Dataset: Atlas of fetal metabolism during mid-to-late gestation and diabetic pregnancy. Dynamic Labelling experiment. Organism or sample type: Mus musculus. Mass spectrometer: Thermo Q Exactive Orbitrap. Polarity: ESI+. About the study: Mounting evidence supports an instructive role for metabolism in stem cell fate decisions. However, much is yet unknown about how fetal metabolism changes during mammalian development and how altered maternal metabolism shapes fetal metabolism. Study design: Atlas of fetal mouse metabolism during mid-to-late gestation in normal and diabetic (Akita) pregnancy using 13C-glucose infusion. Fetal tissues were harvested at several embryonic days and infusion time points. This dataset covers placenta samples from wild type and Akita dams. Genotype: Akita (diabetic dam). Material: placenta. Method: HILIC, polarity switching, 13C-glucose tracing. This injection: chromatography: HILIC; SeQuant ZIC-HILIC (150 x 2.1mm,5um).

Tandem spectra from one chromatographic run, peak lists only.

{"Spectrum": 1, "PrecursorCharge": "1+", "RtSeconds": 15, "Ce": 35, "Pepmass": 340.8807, "mz_values": [128.9534, 234.9166], "intensity_values": [1000, 34]}

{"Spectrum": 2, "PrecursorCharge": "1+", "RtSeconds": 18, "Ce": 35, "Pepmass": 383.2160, "mz_values": [66.7674, 91.2339, 91.2386, 129.6188, 165.1389, 193.1333, 220.5930, 287.0521, 348.5784], "intensity_values": [51, 47, 67, 55, 67, 1000, 54, 64, 55]}

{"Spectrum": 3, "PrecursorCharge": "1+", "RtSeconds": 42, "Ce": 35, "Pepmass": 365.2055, "mz_values": [52.5165, 53.5941, 80.5845, 91.2363, 94.8078, 168.4435, 177.3625, 193.1333, 208.3285, 224.1933], "intensity_values": [46, 49, 51, 99, 68, 48, 51, 1000, 46, 57]}

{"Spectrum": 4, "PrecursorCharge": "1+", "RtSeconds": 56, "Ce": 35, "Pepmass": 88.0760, "mz_values": [55.6534, 62.2602, 62.5520, 64.7157, 70.0657, 88.0761], "intensity_values": [14, 12, 12, 14, 226, 1000]}

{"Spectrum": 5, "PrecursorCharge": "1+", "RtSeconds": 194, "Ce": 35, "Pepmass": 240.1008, "mz_values": [194.1354, 196.1114, 240.1014], "intensity_values": [10, 8, 1000]}

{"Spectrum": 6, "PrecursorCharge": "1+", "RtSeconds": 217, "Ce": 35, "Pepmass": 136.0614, "mz_values": [119.0351, 136.0615], "intensity_values": [14, 1000]}

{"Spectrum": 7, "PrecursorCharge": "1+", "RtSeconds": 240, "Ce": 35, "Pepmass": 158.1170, "mz_values": [58.0657, 158.1172], "intensity_values": [5, 1000]}

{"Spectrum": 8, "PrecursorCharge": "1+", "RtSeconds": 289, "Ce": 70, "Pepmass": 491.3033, "mz_values": [74.0969, 114.0889, 140.0680], "intensity_values": [294, 80, 1000]}

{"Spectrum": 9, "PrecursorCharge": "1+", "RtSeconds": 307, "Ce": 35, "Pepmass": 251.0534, "mz_values": [98.9846, 144.9276, 195.0786, 238.0134], "intensity_values": [601, 1000, 379, 342]}

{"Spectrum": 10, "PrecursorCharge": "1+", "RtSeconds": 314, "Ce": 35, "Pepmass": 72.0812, "mz_values": [56.0502, 57.0580, 72.0813], "intensity_values": [22, 243, 1000]}

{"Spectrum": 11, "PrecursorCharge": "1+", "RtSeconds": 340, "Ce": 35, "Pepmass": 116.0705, "mz_values": [70.0656, 116.0706], "intensity_values": [1000, 288]}

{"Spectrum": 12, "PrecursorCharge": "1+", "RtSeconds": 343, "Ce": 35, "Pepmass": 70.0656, "mz_values": [68.0501, 70.0656], "intensity_values": [18, 1000]}

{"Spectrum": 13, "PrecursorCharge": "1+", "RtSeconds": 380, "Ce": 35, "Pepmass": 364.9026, "mz_values": [201.9333], "intensity_values": [1000]}

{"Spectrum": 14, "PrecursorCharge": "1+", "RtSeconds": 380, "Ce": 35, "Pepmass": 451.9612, "mz_values": [201.9333], "intensity_values": [1000]}

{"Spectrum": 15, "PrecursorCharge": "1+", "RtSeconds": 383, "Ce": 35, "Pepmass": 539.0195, "mz_values": [163.9774], "intensity_values": [1000]}

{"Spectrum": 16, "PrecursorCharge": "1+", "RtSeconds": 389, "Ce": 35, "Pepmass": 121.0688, "mz_values": [50.2307, 60.7701, 79.3496, 81.0701, 86.0504, 108.9288], "intensity_values": [308, 331, 339, 1000, 419, 416]}

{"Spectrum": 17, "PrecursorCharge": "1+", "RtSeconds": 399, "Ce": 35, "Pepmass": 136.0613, "mz_values": [119.0350, 136.0615], "intensity_values": [14, 1000]}

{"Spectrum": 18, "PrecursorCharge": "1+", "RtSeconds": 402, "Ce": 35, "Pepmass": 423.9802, "mz_values": [156.8851], "intensity_values": [1000]}

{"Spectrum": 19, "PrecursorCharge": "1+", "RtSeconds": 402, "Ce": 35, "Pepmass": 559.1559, "mz_values": [212.0947], "intensity_values": [1000]}

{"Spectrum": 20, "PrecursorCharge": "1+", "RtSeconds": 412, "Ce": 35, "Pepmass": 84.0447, "mz_values": [56.0502, 84.0448], "intensity_values": [81, 1000]}

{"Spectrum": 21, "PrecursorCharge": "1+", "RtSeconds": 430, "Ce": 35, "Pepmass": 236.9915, "mz_values": [69.6106, 125.0712, 157.7782], "intensity_values": [209, 1000, 222]}

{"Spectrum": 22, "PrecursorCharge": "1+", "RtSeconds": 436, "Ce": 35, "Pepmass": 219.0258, "mz_values": [125.0968, 148.0605, 162.9002, 198.9017], "intensity_values": [1000, 955, 939, 775]}

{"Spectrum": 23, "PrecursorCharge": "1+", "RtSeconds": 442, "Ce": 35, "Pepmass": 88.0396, "mz_values": [57.5281, 64.5896, 72.0813], "intensity_values": [45, 55, 1000]}

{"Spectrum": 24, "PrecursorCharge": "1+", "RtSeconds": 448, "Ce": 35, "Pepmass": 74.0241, "mz_values": [61.7751, 62.3271, 62.8243], "intensity_values": [700, 1000, 800]}

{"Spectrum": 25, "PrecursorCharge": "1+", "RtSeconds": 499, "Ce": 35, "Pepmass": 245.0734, "mz_values": [58.0363, 100.0616, 202.0325, 245.0742], "intensity_values": [192, 194, 256, 1000]}

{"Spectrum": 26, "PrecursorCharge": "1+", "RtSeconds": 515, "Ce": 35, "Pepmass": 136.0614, "mz_values": [114.8869, 136.0615], "intensity_values": [12, 1000]}

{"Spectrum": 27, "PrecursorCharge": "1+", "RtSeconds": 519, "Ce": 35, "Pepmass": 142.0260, "mz_values": [114.0913, 142.0263], "intensity_values": [1000, 720]}

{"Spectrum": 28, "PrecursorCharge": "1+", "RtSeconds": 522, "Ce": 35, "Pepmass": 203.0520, "mz_values": [54.0850, 143.9047, 148.8743, 203.0530], "intensity_values": [147, 155, 147, 1000]}

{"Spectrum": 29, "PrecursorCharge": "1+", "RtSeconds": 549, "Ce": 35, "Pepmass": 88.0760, "mz_values": [52.0337, 60.6203, 70.0657, 72.0813], "intensity_values": [35, 38, 81, 1000]}

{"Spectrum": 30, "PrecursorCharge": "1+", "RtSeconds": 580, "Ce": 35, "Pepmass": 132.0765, "mz_values": [86.0970, 90.0555, 90.0604, 132.0760], "intensity_values": [254, 953, 171, 1000]}

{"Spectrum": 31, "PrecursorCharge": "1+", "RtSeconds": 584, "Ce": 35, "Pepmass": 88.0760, "mz_values": [54.9866, 62.0538, 70.0657, 88.0760], "intensity_values": [11, 12, 267, 1000]}

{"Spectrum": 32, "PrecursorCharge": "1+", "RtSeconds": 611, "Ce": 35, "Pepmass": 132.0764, "mz_values": [53.9133, 90.0553, 108.1266, 132.0765], "intensity_values": [154, 1000, 203, 729]}

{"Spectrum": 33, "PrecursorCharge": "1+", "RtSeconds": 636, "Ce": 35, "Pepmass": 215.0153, "mz_values": [91.0950, 98.1357, 215.0155], "intensity_values": [166, 152, 1000]}

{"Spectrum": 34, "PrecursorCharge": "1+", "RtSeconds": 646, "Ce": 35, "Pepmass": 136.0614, "mz_values": [122.8592, 136.0616], "intensity_values": [37, 1000]}

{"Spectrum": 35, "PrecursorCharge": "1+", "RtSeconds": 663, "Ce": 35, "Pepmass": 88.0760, "mz_values": [70.0657, 73.9473, 88.0761], "intensity_values": [255, 9, 1000]}

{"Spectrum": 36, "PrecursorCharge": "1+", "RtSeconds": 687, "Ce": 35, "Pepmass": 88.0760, "mz_values": [62.9207, 70.0656, 88.0760], "intensity_values": [10, 237, 1000]}

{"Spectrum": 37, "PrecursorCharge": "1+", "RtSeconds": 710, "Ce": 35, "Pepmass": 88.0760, "mz_values": [70.0657, 88.0761], "intensity_values": [271, 1000]}

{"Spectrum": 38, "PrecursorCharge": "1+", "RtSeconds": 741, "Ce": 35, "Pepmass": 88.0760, "mz_values": [70.0657, 74.0867, 88.0761], "intensity_values": [239, 11, 1000]}

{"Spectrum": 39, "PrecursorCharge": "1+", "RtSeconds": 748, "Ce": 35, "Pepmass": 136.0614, "mz_values": [56.5400, 99.5141, 126.5385, 133.4132, 136.0616], "intensity_values": [37, 40, 43, 50, 1000]}

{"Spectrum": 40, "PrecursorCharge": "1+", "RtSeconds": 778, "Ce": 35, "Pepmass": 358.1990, "mz_values": [212.0947], "intensity_values": [1000]}

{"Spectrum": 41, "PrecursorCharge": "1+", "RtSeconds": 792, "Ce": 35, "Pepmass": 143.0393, "mz_values": [97.0079, 102.0133, 120.0236, 131.1328, 143.0393], "intensity_values": [182, 42, 1000, 37, 646]}

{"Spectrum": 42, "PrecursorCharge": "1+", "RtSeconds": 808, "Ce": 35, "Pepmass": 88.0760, "mz_values": [52.1281, 55.6674, 70.0657, 78.1518, 88.0761], "intensity_values": [11, 11, 267, 12, 1000]}

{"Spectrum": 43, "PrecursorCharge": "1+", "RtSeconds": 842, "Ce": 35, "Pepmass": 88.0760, "mz_values": [70.0656, 88.0760], "intensity_values": [257, 1000]}

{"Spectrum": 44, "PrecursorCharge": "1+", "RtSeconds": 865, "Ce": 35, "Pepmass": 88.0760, "mz_values": [69.0368, 70.0656, 84.9803, 88.0760], "intensity_values": [11, 230, 12, 1000]}

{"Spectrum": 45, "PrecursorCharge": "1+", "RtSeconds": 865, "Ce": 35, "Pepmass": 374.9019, "mz_values": [74.9497, 128.1418, 130.0285, 338.8822], "intensity_values": [727, 716, 771, 1000]}

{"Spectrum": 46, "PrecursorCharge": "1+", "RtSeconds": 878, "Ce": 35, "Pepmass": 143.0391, "mz_values": [86.0356, 97.0078, 102.0128, 120.0235, 143.0393], "intensity_values": [22, 195, 25, 1000, 638]}

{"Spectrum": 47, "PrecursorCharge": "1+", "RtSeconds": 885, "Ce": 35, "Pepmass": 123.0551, "mz_values": [64.8894, 123.0552], "intensity_values": [209, 1000]}

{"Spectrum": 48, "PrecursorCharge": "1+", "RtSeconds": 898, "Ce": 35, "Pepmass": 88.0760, "mz_values": [59.9404, 70.0657, 75.0142, 88.0761], "intensity_values": [13, 258, 14, 1000]}

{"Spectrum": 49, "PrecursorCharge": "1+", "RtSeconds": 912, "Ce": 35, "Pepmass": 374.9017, "mz_values": [50.3189, 91.2354, 91.7544, 99.9563, 134.2616, 338.8814], "intensity_values": [562, 884, 548, 521, 586, 1000]}

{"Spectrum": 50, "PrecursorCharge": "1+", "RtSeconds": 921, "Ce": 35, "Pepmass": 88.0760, "mz_values": [70.0657, 88.0760], "intensity_values": [258, 1000]}

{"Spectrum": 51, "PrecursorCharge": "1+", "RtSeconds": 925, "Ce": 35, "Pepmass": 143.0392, "mz_values": [78.9974, 97.0079, 102.0128, 120.0235, 143.0392], "intensity_values": [28, 147, 61, 1000, 628]}
